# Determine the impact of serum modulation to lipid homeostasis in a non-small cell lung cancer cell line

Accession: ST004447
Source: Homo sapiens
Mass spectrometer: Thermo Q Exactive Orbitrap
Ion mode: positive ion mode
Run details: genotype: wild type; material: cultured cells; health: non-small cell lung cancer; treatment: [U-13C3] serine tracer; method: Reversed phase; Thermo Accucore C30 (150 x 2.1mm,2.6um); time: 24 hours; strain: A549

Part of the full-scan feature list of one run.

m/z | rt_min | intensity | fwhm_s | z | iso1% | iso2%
770.549 | 17.86 | 1.3e6 | 6 | 1 | 16 | -
910.630 | 17.86 | 8.6e5 | 9 | - | - | -
788.517 | 17.87 | 2.3e6 | 7 | 1 | 49 | 37
724.528 | 17.87 | 1.0e6 | 7 | 1 | 51 | 30
355.069 | 17.87 | 8.2e5 | 21 | - | - | -
908.237 | 17.88 | 9.2e5 | 12 | 1 | 80 | 56
790.572 | 17.89 | 8.8e6 | 9 | 1 | 49 | -
716.557 | 17.89 | 7.6e5 | 27 | - | - | -
239.105 | 17.91 | 2.0e6 | 43 | - | - | -
820.584 | 17.91 | 1.9e6 | 10 | 1 | 57 | -
704.558 | 17.91 | 1.1e6 | 22 | - | - | -
809.602 | 17.91 | 1.1e6 | 5 | - | - | -
668.617 | 17.91 | 9.2e5 | 7 | 1 | 48 | -
816.589 | 17.94 | 3.6e6 | 10 | 1 | 51 | 14
856.581 | 17.94 | 1.6e6 | 9 | 1 | 52 | -
717.590 | 17.95 | 5.6e6 | 7 | 1 | 48 | 27
720.553 | 17.96 | 5.9e7 | 9 | 1 | 44 | 10
765.536 | 17.96 | 1.4e6 | 11 | - | - | -
815.552 | 17.97 | 2.1e6 | 6 | 1 | 42 | 11
834.600 | 17.98 | 4.2e7 | 14 | 1 | 54 | 15
742.538 | 17.98 | 1.3e7 | 7 | 1 | 38 | 18
736.526 | 17.98 | 1.0e6 | 11 | 1 | 48 | -
636.496 | 17.99 | 9.8e5 | 9 | 1 | 42 | -
690.542 | 18.00 | 1.5e7 | 10 | 1 | 44 | 7
338.341 | 18.00 | 2.8e6 | 31 | 1 | 24 | -
705.365 | 18.00 | 7.8e5 | 4 | 1 | 26 | -
660.307 | 18.01 | 1.0e7 | 5 | 1 | 28 | 4
677.334 | 18.01 | 7.9e6 | 5 | 1 | 24 | 4
1336.633 | 18.01 | 4.1e6 | 4 | 1 | 58 | 16
1319.607 | 18.01 | 1.6e6 | 4 | 1 | 58 | 18
682.289 | 18.01 | 8.3e5 | 5 | 1 | 32 | -
860.615 | 18.03 | 1.3e7 | 9 | 1 | 53 | 15
785.587 | 18.04 | 7.2e7 | 21 | 1 | 27 | 4
607.507 | 18.04 | 8.6e5 | 7 | 1 | 46 | -
261.087 | 18.04 | 8.5e5 | 7 | - | - | -
746.569 | 18.05 | 2.0e8 | 10 | 1 | 47 | 12
748.527 | 18.05 | 4.5e7 | 7 | 1 | 48 | 17
770.509 | 18.05 | 4.9e6 | 6 | 1 | 48 | 22
369.351 | 18.05 | 2.2e6 | 5 | 1 | 31 | -
656.524 | 18.05 | 1.1e6 | 6 | 1 | 36 | 18
